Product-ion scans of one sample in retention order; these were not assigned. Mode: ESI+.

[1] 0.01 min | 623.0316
peak 269.9396 5.85; peak 289.9429 8.14; peak 331.9548 13.70; peak 351.9599 11.86; peak 353.9585 5.53; peak 373.9627 5.88; peak 393.9711 25.74; peak 413.9762 15.73; peak 415.9691 15.83; peak 455.9844 18.90; peak 457.9814 7.61; peak 475.9962 25.25; peak 477.9898 38.66; peak 478.9869 6.02; peak 540.0054 100.00; peak 541.0095 13.15; peak 558.0168 33.42; peak 623.0321 96.19

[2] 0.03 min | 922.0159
peak 304.8691 5.41; peak 395.9947 6.79; peak 489.1710 5.65; peak 597.7115 5.49; peak 750.0125 6.70; peak 922.0182 100.00

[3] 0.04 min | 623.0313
peak 125.9944 4.38; peak 287.9466 5.13; peak 289.9423 7.28; peak 331.9552 11.94; peak 351.9610 9.20; peak 393.9702 23.90; peak 413.9752 15.49; peak 415.9744 16.37; peak 416.9608 5.24; peak 455.9869 17.34; peak 457.9822 4.88; peak 475.9944 20.14; peak 477.9877 35.25; peak 539.8846 5.89; peak 540.0055 100.00; peak 541.0108 12.44; peak 558.0184 31.29; peak 623.0333 90.39

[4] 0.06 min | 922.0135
peak 539.5911 6.12; peak 546.4341 5.89; peak 565.8810 5.57; peak 574.7283 5.41; peak 636.0985 5.57; peak 922.0114 100.00

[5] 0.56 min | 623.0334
peak 289.9435 8.66; peak 291.9397 5.22; peak 329.9577 5.60; peak 331.9528 12.99; peak 351.9582 12.83; peak 393.9712 26.77; peak 395.9667 5.40; peak 413.9784 18.19; peak 415.9715 16.28; peak 455.9878 22.43; peak 457.9852 7.02; peak 475.9922 25.50; peak 477.9896 45.33; peak 478.9855 5.68; peak 540.0048 100.00; peak 541.0113 15.19; peak 558.0177 38.52; peak 623.0319 93.36

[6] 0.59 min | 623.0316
peak 289.9443 8.80; peak 291.9386 6.14; peak 331.9532 13.20; peak 351.9601 9.81; peak 353.9523 5.60; peak 393.9717 24.98; peak 395.9664 5.20; peak 413.9766 15.10; peak 415.9718 12.23; peak 455.9897 22.73; peak 475.9933 21.86; peak 477.9895 40.65; peak 478.9849 5.65; peak 540.0064 100.00; peak 541.0068 13.34; peak 558.0181 37.23; peak 559.0162 5.43; peak 623.0310 88.41

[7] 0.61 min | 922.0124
peak 185.0490 4.83; peak 299.0407 5.48; peak 319.0877 5.70; peak 789.9943 5.92; peak 922.0144 100.00

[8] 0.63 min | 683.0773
peak 310.9470 3.24; peak 417.0184 3.37; peak 478.0045 3.99; peak 540.0031 13.84; peak 558.0326 3.42; peak 602.0207 2.93; peak 621.4454 3.02; peak 621.8763 3.07; peak 622.0264 100.00; peak 623.0327 22.86; peak 624.0477 4.07

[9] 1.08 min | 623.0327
peak 289.9443 6.83; peak 290.9264 4.96; peak 331.9506 9.99; peak 333.9534 5.09; peak 351.9609 10.05; peak 353.9536 4.68; peak 393.9688 23.77; peak 395.9662 4.64; peak 413.9752 15.81; peak 415.9685 11.97; peak 455.9893 21.56; peak 457.9755 6.08; peak 475.9923 22.51; peak 477.9898 37.78; peak 540.0048 98.13; peak 541.0136 11.31; peak 558.0152 32.24; peak 623.0315 100.00

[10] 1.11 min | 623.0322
peak 125.9941 4.85; peak 289.9408 5.75; peak 331.9555 14.38; peak 333.9509 5.69; peak 351.9583 9.50; peak 393.9680 22.10; peak 413.9759 15.42; peak 415.9726 15.52; peak 455.9865 20.80; peak 457.9804 6.96; peak 475.9952 23.19; peak 477.9892 42.90; peak 478.9886 5.95; peak 540.0063 100.00; peak 541.0100 14.27; peak 558.0178 35.86; peak 559.0157 4.86; peak 623.0332 99.39

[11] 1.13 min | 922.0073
peak 135.0083 8.66; peak 310.9958 5.59; peak 534.6478 5.83; peak 638.4208 5.43; peak 922.0090 100.00

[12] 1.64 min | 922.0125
peak 258.9253 5.54; peak 301.1417 7.90; peak 922.0061 100.00

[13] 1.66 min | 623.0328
peak 289.9401 6.96; peak 309.9534 5.22; peak 331.9548 11.67; peak 351.9623 10.29; peak 353.9529 5.62; peak 373.9657 5.88; peak 393.9693 24.88; peak 395.9659 5.47; peak 413.9772 15.41; peak 415.9728 16.10; peak 455.9906 21.28; peak 457.9803 7.07; peak 475.9946 20.62; peak 477.9891 38.88; peak 540.0054 100.00; peak 541.0089 11.55; peak 558.0174 36.02; peak 623.0328 95.50

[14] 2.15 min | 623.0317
peak 287.9437 5.08; peak 289.9435 9.09; peak 331.9519 13.82; peak 351.9628 9.46; peak 353.9558 5.52; peak 393.9692 25.47; peak 411.9841 5.35; peak 413.9791 15.00; peak 415.9711 12.71; peak 455.9865 19.96; peak 457.9812 8.42; peak 475.9919 26.44; peak 477.9892 43.43; peak 478.9869 5.71; peak 540.0059 100.00; peak 541.0093 12.71; peak 558.0167 37.64; peak 623.0309 94.75

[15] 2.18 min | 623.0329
peak 289.9412 7.68; peak 291.9386 4.98; peak 331.9514 14.86; peak 351.9603 11.74; peak 373.9661 5.15; peak 393.9699 22.01; peak 413.9780 14.76; peak 415.9729 16.78; peak 455.9874 19.12; peak 457.9852 7.83; peak 475.9952 21.61; peak 477.9897 43.48; peak 478.9829 5.26; peak 540.0065 100.00; peak 541.0070 11.36; peak 558.0165 37.29; peak 559.0186 5.34; peak 623.0308 99.75

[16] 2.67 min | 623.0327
peak 287.9497 5.48; peak 289.9442 7.76; peak 331.9560 10.98; peak 351.9602 10.24; peak 353.9522 5.81; peak 393.9705 21.19; peak 413.9760 14.52; peak 415.9720 12.67; peak 416.9611 5.21; peak 455.9860 21.23; peak 457.9820 6.16; peak 475.9935 21.66; peak 477.9874 41.19; peak 478.9843 5.64; peak 540.0044 100.00; peak 541.0062 13.44; peak 558.0161 33.15; peak 623.0313 92.61

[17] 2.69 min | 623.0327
peak 287.9485 5.65; peak 289.9441 5.67; peak 331.9541 13.03; peak 351.9604 11.27; peak 353.9594 6.82; peak 373.9666 5.43; peak 393.9690 28.30; peak 413.9791 15.29; peak 415.9733 12.03; peak 455.9872 22.66; peak 457.9842 6.28; peak 475.9915 24.94; peak 477.9894 39.38; peak 540.0052 100.00; peak 541.0075 13.92; peak 558.0178 33.60; peak 559.0201 5.17; peak 623.0320 95.76

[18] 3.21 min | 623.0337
peak 289.9420 7.51; peak 291.9390 6.42; peak 329.9603 5.43; peak 331.9531 13.00; peak 351.9603 12.42; peak 353.9568 5.41; peak 393.9712 25.66; peak 395.9707 6.54; peak 413.9738 13.84; peak 415.9725 15.57; peak 455.9870 18.58; peak 457.9797 7.61; peak 475.9913 23.17; peak 477.9886 41.14; peak 540.0045 100.00; peak 541.0123 12.44; peak 558.0161 33.55; peak 623.0313 90.75

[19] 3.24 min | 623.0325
peak 125.9954 5.03; peak 289.9446 5.89; peak 291.9391 5.43; peak 331.9547 15.76; peak 351.9583 10.88; peak 353.9570 5.46; peak 393.9691 22.92; peak 413.9767 14.30; peak 415.9707 14.33; peak 455.9854 22.12; peak 457.9807 7.10; peak 475.9929 22.33; peak 477.9893 38.80; peak 478.9734 5.13; peak 540.0057 100.00; peak 541.0056 10.44; peak 558.0175 36.99; peak 623.0298 94.24

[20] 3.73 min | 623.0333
peak 204.9751 5.17; peak 287.9503 7.62; peak 289.9449 6.29; peak 329.9577 5.43; peak 331.9523 10.36; peak 351.9593 9.41; peak 393.9708 24.85; peak 413.9774 17.11; peak 415.9739 12.41; peak 455.9885 21.79; peak 457.9837 8.53; peak 475.9931 21.23; peak 477.9879 40.30; peak 478.9856 5.03; peak 540.0070 100.00; peak 541.0085 11.52; peak 558.0185 32.45; peak 623.0318 85.96

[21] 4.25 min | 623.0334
peak 289.9442 8.95; peak 290.9248 6.12; peak 291.9402 5.70; peak 331.9547 16.68; peak 351.9598 9.17; peak 353.9557 6.05; peak 393.9700 24.52; peak 413.9780 16.38; peak 415.9679 13.54; peak 455.9864 23.25; peak 457.9855 7.63; peak 475.9918 24.33; peak 477.9907 46.00; peak 478.9960 6.27; peak 540.0055 100.00; peak 541.0089 11.32; peak 558.0158 35.38; peak 623.0334 95.00

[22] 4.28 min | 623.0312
peak 287.9492 4.84; peak 289.9436 7.43; peak 331.9540 12.10; peak 333.9512 4.94; peak 351.9588 8.22; peak 373.9649 4.59; peak 393.9699 21.38; peak 413.9797 13.89; peak 415.9723 14.68; peak 455.9893 21.59; peak 457.9887 6.47; peak 475.9920 24.48; peak 477.9891 36.78; peak 478.9797 5.42; peak 540.0045 100.00; peak 541.0102 12.72; peak 558.0178 37.09; peak 623.0323 95.00

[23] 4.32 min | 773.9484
peak 319.2495 3.23; peak 337.2537 20.21; peak 338.2580 6.70; peak 462.2659 100.00; peak 463.2650 29.64; peak 464.2687 8.37; peak 480.2777 44.70; peak 481.2846 12.55; peak 482.2812 3.18; peak 498.2874 26.95; peak 499.2843 5.53; peak 500.2907 2.90; peak 516.2932 6.09; peak 517.2999 3.18

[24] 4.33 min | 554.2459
peak 148.0089 2.13; peak 413.2644 1.90; peak 484.2513 1.67; peak 500.2207 2.60; peak 501.2099 0.99; peak 502.2308 1.69; peak 502.2696 1.00; peak 503.2450 0.82; peak 518.2328 4.23; peak 519.2382 1.01; peak 520.1393 1.07; peak 524.2328 0.96; peak 536.1556 1.07; peak 536.2318 11.76; peak 537.2306 2.21; peak 538.2408 2.09; peak 539.2279 0.82; peak 554.2444 100.00

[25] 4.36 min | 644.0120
peak 257.9558 2.76; peak 350.4224 2.57; peak 480.3064 2.53; peak 536.2335 3.44; peak 554.2443 100.00; peak 555.2421 26.98; peak 556.2009 2.61; peak 556.2495 3.21; peak 558.5870 2.61; peak 560.2540 2.99; peak 572.2560 18.31; peak 573.2616 6.39; peak 582.0151 5.07; peak 602.0341 4.54; peak 641.0265 2.80

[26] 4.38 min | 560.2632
peak 147.0997 2.49; peak 159.1219 2.76; peak 185.0586 3.27; peak 215.1491 2.28; peak 225.1574 2.49; peak 227.1688 2.28; peak 229.1898 2.56; peak 260.1411 2.45; peak 337.2440 2.49; peak 462.2268 2.32; peak 506.1950 2.79; peak 512.7005 2.35; peak 524.2419 2.38; peak 554.2318 2.83; peak 557.2578 3.85; peak 560.2622 100.00

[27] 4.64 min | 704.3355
peak 319.2503 3.77; peak 555.2247 4.17; peak 590.7051 4.56; peak 594.2838 6.37; peak 610.2651 3.97; peak 611.2864 4.46; peak 612.1221 4.46; peak 612.1594 7.01; peak 612.2873 100.00; peak 613.2888 29.10; peak 614.2859 12.99; peak 615.3030 4.36; peak 616.2644 3.97; peak 630.2976 29.35; peak 631.1295 4.02; peak 631.3018 6.81; peak 643.9633 3.92; peak 644.0023 4.02

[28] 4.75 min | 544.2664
peak 111.0821 4.75; peak 141.1110 5.16; peak 289.1091 4.82; peak 290.1286 5.56; peak 526.2483 6.71; peak 541.2454 5.77; peak 542.2247 5.22; peak 544.2634 100.00

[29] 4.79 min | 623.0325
peak 204.9771 5.72; peak 289.9393 6.63; peak 331.9561 12.65; peak 351.9610 11.23; peak 353.9503 5.55; peak 393.9700 23.71; peak 395.9651 5.17; peak 413.9789 15.98; peak 415.9711 16.37; peak 455.9883 23.78; peak 457.9817 6.68; peak 475.9915 23.61; peak 477.9897 41.49; peak 478.9700 5.02; peak 540.0059 100.00; peak 541.0067 11.66; peak 558.0160 34.41; peak 623.0339 90.77

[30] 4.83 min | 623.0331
peak 245.9388 4.74; peak 289.9452 6.45; peak 331.9505 14.55; peak 333.9502 4.55; peak 351.9586 10.65; peak 353.9540 6.32; peak 393.9698 26.71; peak 413.9764 16.25; peak 415.9702 16.28; peak 455.9870 21.60; peak 457.9861 8.33; peak 475.9951 27.50; peak 477.9881 41.66; peak 478.9799 5.61; peak 540.0054 100.00; peak 541.0123 14.33; peak 558.0177 32.73; peak 623.0322 91.90

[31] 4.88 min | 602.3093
peak 116.9815 5.13; peak 133.1101 5.07; peak 206.9005 4.93; peak 226.0206 4.53; peak 353.2239 4.67; peak 531.2568 5.87; peak 544.2726 7.20; peak 600.2903 16.33; peak 602.3120 100.00

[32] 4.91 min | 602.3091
peak 119.0889 4.58; peak 171.1281 3.99; peak 226.0038 5.99; peak 227.0697 3.93; peak 246.9815 4.23; peak 285.0125 4.64; peak 384.4316 4.70; peak 470.1705 4.76; peak 596.3003 4.70; peak 598.2680 5.46; peak 599.3113 4.23; peak 600.2864 4.52; peak 602.3091 100.00

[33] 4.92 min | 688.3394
peak 149.0185 3.78; peak 203.1043 3.94; peak 229.0696 3.89; peak 562.0613 3.73; peak 567.6959 3.84; peak 594.2885 4.05; peak 596.1389 4.10; peak 596.2905 100.00; peak 597.2025 8.15; peak 597.2961 42.53; peak 598.2940 17.46; peak 614.2509 5.73; peak 614.3228 10.41; peak 615.3080 5.94; peak 616.3162 3.89; peak 622.0112 5.31; peak 638.2096 3.78; peak 675.9620 3.99

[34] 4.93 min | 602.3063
peak 107.0857 5.24; peak 133.0692 4.25; peak 226.0063 5.42; peak 241.2004 4.37; peak 259.0140 5.59; peak 393.1998 4.14; peak 431.2516 5.18; peak 456.1949 4.14; peak 465.2525 5.18; peak 548.2889 4.37; peak 564.2692 5.59; peak 566.2730 7.45; peak 566.3081 4.78; peak 596.3015 4.25; peak 599.3091 7.17; peak 600.2570 4.66; peak 600.3145 5.47; peak 602.3092 100.00

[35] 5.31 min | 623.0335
peak 287.9475 5.19; peak 289.9446 9.09; peak 290.9270 5.78; peak 331.9547 14.80; peak 333.9528 5.74; peak 351.9626 9.61; peak 393.9686 28.21; peak 413.9710 13.78; peak 415.9717 13.45; peak 455.9825 21.09; peak 457.9870 7.74; peak 475.9942 26.46; peak 477.9905 37.69; peak 478.9926 5.92; peak 540.0049 100.00; peak 541.0065 13.68; peak 558.0163 31.45; peak 623.0332 86.94

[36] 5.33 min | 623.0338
peak 269.9366 5.19; peak 287.9489 5.41; peak 289.9447 8.48; peak 291.9407 6.55; peak 331.9552 14.79; peak 351.9599 8.01; peak 373.9624 6.47; peak 393.9688 21.52; peak 413.9797 18.01; peak 415.9691 14.12; peak 455.9904 19.48; peak 457.9858 5.72; peak 475.9977 24.98; peak 477.9899 38.63; peak 540.0068 100.00; peak 541.0108 11.82; peak 558.0215 35.32; peak 623.0347 88.09

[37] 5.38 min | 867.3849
peak 437.1959 3.59; peak 453.0837 8.53; peak 453.1655 100.00; peak 454.1679 26.83; peak 455.1606 12.99

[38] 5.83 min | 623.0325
peak 287.9485 7.44; peak 289.9442 10.65; peak 290.9267 7.04; peak 331.9566 11.26; peak 351.9612 11.73; peak 353.9594 7.82; peak 373.9623 6.37; peak 393.9688 27.25; peak 413.9753 19.48; peak 415.9736 15.40; peak 455.9857 22.69; peak 457.9847 7.13; peak 475.9950 29.31; peak 477.9886 43.43; peak 540.0055 100.00; peak 541.0069 15.36; peak 558.0164 33.51; peak 623.0308 82.90

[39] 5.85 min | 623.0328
peak 269.9382 8.78; peak 287.9478 8.36; peak 289.9433 7.82; peak 291.9370 7.31; peak 331.9544 21.44; peak 351.9626 11.17; peak 393.9693 27.41; peak 413.9777 22.71; peak 415.9709 16.35; peak 455.9859 24.96; peak 457.9841 10.87; peak 475.9923 28.29; peak 477.9879 41.49; peak 478.9862 7.11; peak 540.0038 100.00; peak 541.0028 15.83; peak 558.0200 39.65; peak 623.0323 96.73

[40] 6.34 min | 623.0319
peak 289.9426 7.58; peak 291.9419 6.49; peak 331.9541 18.30; peak 351.9631 8.56; peak 373.9722 6.19; peak 393.9705 24.59; peak 395.9664 6.02; peak 413.9747 15.87; peak 415.9723 14.00; peak 455.9888 24.34; peak 457.9822 8.72; peak 475.9963 26.05; peak 477.9922 46.05; peak 478.9893 7.26; peak 540.0077 100.00; peak 541.0076 12.17; peak 558.0170 37.18; peak 623.0354 87.82

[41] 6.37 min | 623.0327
peak 289.9476 9.97; peak 291.9427 5.78; peak 329.9647 6.20; peak 331.9525 14.91; peak 333.9533 5.76; peak 351.9609 9.19; peak 393.9695 28.49; peak 413.9756 14.88; peak 415.9753 17.88; peak 455.9870 22.05; peak 457.9880 9.35; peak 475.9942 25.33; peak 477.9887 33.33; peak 540.0027 100.00; peak 541.0081 10.36; peak 558.0163 31.98; peak 559.0224 6.36; peak 623.0311 84.85

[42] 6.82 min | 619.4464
peak 289.9485 8.61; peak 331.9557 12.12; peak 351.9630 7.24; peak 353.9602 6.43; peak 373.9495 5.78; peak 393.9733 27.69; peak 413.9710 15.49; peak 415.9710 12.84; peak 455.9875 21.95; peak 457.9831 5.85; peak 475.9385 8.69; peak 475.9950 26.32; peak 477.9865 47.97; peak 539.8735 6.27; peak 540.0043 100.00; peak 541.0042 10.22; peak 558.0188 40.50; peak 619.4399 7.57

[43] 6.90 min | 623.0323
peak 287.9515 6.12; peak 289.9446 11.36; peak 292.9287 5.28; peak 331.9524 12.41; peak 351.9623 8.14; peak 353.9569 8.81; peak 393.9698 24.12; peak 413.9767 17.24; peak 415.9711 10.27; peak 455.9800 24.08; peak 457.9855 6.65; peak 475.9926 25.29; peak 477.9881 37.76; peak 539.9139 6.05; peak 540.0028 100.00; peak 541.0089 12.01; peak 558.0173 29.80; peak 623.0300 92.18

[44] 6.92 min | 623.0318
peak 287.9470 6.11; peak 289.9438 5.73; peak 331.9529 18.33; peak 351.9578 11.32; peak 353.9518 6.01; peak 393.9670 23.12; peak 413.9778 18.34; peak 415.9727 18.37; peak 455.9893 25.22; peak 457.9850 6.94; peak 475.9898 24.04; peak 477.9904 42.50; peak 478.9868 7.01; peak 539.8956 6.20; peak 540.0067 100.00; peak 541.0091 12.08; peak 558.0128 23.56; peak 623.0324 89.32

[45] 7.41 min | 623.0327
peak 269.9393 7.93; peak 289.9385 9.42; peak 291.9343 5.55; peak 331.9526 14.89; peak 351.9575 9.93; peak 353.9546 5.64; peak 393.9694 29.33; peak 413.9774 16.43; peak 415.9655 12.19; peak 455.9884 21.81; peak 457.9770 8.09; peak 475.9961 22.65; peak 477.9859 31.61; peak 478.9852 6.42; peak 540.0053 100.00; peak 541.0024 11.18; peak 558.0157 34.34; peak 623.0323 79.28

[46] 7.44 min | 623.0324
peak 269.9420 8.10; peak 289.9401 9.30; peak 331.9507 17.32; peak 333.9522 8.21; peak 351.9607 11.01; peak 353.9523 7.45; peak 373.9612 8.21; peak 393.9668 28.63; peak 413.9793 16.30; peak 415.9693 18.63; peak 455.9886 24.19; peak 457.9776 10.74; peak 475.9972 25.44; peak 477.9900 40.20; peak 540.0084 100.00; peak 541.0065 10.71; peak 558.0131 37.99; peak 623.0343 95.21

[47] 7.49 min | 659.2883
peak 184.0762 12.07; peak 320.2797 4.24; peak 337.2487 4.42; peak 363.2768 4.59; peak 659.2902 100.00

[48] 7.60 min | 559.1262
peak 223.0482 4.65; peak 278.2542 3.94; peak 283.2515 4.92; peak 299.0683 5.42; peak 357.0613 7.06; peak 559.1293 100.00

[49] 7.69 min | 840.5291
peak 146.9871 25.42; peak 184.0735 100.00; peak 185.0763 6.54; peak 324.1331 5.23; peak 599.4646 10.29; peak 599.5026 10.52; peak 600.4988 5.57; peak 654.6099 12.05; peak 655.6226 8.47; peak 723.4937 15.30; peak 724.4553 5.06; peak 724.5088 7.50; peak 779.5923 5.23; peak 782.5824 17.80; peak 783.5580 5.63; peak 783.6236 8.47; peak 784.5894 9.50; peak 837.6437 6.03

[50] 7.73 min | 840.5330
peak 111.1261 6.63; peak 146.9843 30.71; peak 184.0758 100.00; peak 185.0796 15.58; peak 186.0851 6.06; peak 577.5170 13.70; peak 599.4623 10.96; peak 599.4985 10.74; peak 654.5526 7.57; peak 654.6243 14.71; peak 655.6256 12.90; peak 656.5513 6.56; peak 723.4828 22.64; peak 778.6057 19.62; peak 779.6348 9.30; peak 782.5590 30.27; peak 783.5239 8.36; peak 783.5779 21.85

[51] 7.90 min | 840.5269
peak 125.0035 5.18; peak 146.9846 31.62; peak 184.0738 100.00; peak 185.0759 9.43; peak 188.0053 4.34; peak 577.5175 5.86; peak 599.4846 7.33; peak 654.5612 5.18; peak 654.6200 8.89; peak 655.6100 8.40; peak 723.4677 7.73; peak 723.5076 10.10; peak 778.6251 4.38; peak 779.6066 7.87; peak 781.5593 5.54; peak 782.5181 9.03; peak 782.5629 15.15; peak 783.5839 4.34

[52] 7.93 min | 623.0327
peak 289.9475 9.81; peak 291.9391 7.57; peak 311.9411 5.83; peak 331.9511 7.40; peak 333.9466 5.67; peak 351.9584 10.78; peak 373.9635 6.22; peak 393.9688 21.11; peak 413.9753 17.58; peak 415.9707 14.94; peak 455.9874 22.64; peak 457.9795 5.75; peak 475.9895 27.98; peak 477.9866 36.22; peak 540.0080 100.00; peak 541.0118 7.73; peak 558.0188 37.73; peak 623.0326 79.51

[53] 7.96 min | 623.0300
peak 287.9472 6.44; peak 289.9433 9.20; peak 331.9539 16.79; peak 351.9610 9.38; peak 353.9491 7.82; peak 373.9690 6.37; peak 393.9682 22.89; peak 395.9663 8.42; peak 413.9761 15.43; peak 415.9730 13.76; peak 455.9868 22.13; peak 475.9953 28.63; peak 477.9899 34.59; peak 478.9926 7.40; peak 540.0036 100.00; peak 541.0083 13.24; peak 558.0128 30.88; peak 623.0333 94.26

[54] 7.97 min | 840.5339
peak 146.9674 9.54; peak 146.9858 25.88; peak 184.0331 6.14; peak 184.0749 100.00; peak 185.0764 8.37; peak 578.5235 6.14; peak 599.5076 11.72; peak 654.6121 8.32; peak 655.5440 6.39; peak 655.6223 6.75; peak 723.4885 13.70; peak 778.5245 5.99; peak 778.6047 10.40; peak 779.5754 7.00; peak 780.5391 5.83; peak 782.5657 19.13; peak 783.5553 14.87; peak 837.6723 6.95

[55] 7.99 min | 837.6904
peak 146.9853 17.27; peak 184.0192 4.03; peak 184.0744 100.00; peak 185.0752 8.11; peak 599.4943 4.49; peak 650.5269 3.45; peak 651.5139 2.97; peak 652.6085 4.24; peak 654.5346 3.29; peak 654.6134 9.80; peak 655.5723 3.35; peak 655.6237 7.35; peak 723.4996 3.13; peak 776.6073 3.95; peak 778.6102 12.46; peak 780.5262 4.46; peak 782.5189 2.97; peak 837.6840 5.66

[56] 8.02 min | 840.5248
peak 146.9845 26.22; peak 164.9902 6.23; peak 184.0764 100.00; peak 577.4848 6.23; peak 578.5316 7.06; peak 599.5000 13.98; peak 600.5078 15.71; peak 601.5001 6.16; peak 654.6086 15.43; peak 655.6157 8.93; peak 723.4868 12.46; peak 724.4947 12.94; peak 778.5430 9.62; peak 778.6030 13.56; peak 779.6127 11.90; peak 782.5651 19.31; peak 783.5683 7.68; peak 838.6583 9.34

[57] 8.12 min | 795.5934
peak 95.0917 5.62; peak 111.1134 4.00; peak 128.9573 3.38; peak 146.9843 21.22; peak 184.0388 14.16; peak 184.0747 100.00; peak 185.0778 15.01; peak 265.2363 4.57; peak 276.8884 3.62; peak 372.9563 3.67; peak 478.3509 3.67; peak 577.5010 3.19; peak 591.5684 3.43; peak 724.5001 3.48; peak 737.5537 3.29

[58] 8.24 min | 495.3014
peak 175.0394 5.50; peak 268.2821 5.17; peak 269.2935 5.50; peak 495.3032 100.00

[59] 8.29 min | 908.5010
peak 184.0712 10.36; peak 226.9531 7.99; peak 283.0191 28.81; peak 289.9904 5.38; peak 303.9641 5.85; peak 305.8679 6.73; peak 305.9191 9.97; peak 305.9774 100.00; peak 306.9872 16.22; peak 307.9897 8.23; peak 313.2576 5.62; peak 649.5130 5.54; peak 663.4205 13.93; peak 723.4818 6.49; peak 778.5474 5.93; peak 782.5646 9.49; peak 808.5845 5.85; peak 908.5023 10.05

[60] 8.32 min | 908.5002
peak 107.9437 6.97; peak 146.9881 6.97; peak 226.9505 7.78; peak 259.1797 5.06; peak 283.0200 19.23; peak 305.9279 8.80; peak 305.9797 100.00; peak 306.9845 14.53; peak 307.9911 9.91; peak 551.2807 5.50; peak 603.5204 7.48; peak 672.5781 5.36; peak 723.4703 6.23; peak 725.5280 5.58; peak 782.5511 5.28; peak 808.5818 5.80

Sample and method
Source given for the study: animalia
Acquired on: maXis
Preparation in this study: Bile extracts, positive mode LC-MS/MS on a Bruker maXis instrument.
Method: positive mode LC-MS/MS, maXis
Material: bile
Data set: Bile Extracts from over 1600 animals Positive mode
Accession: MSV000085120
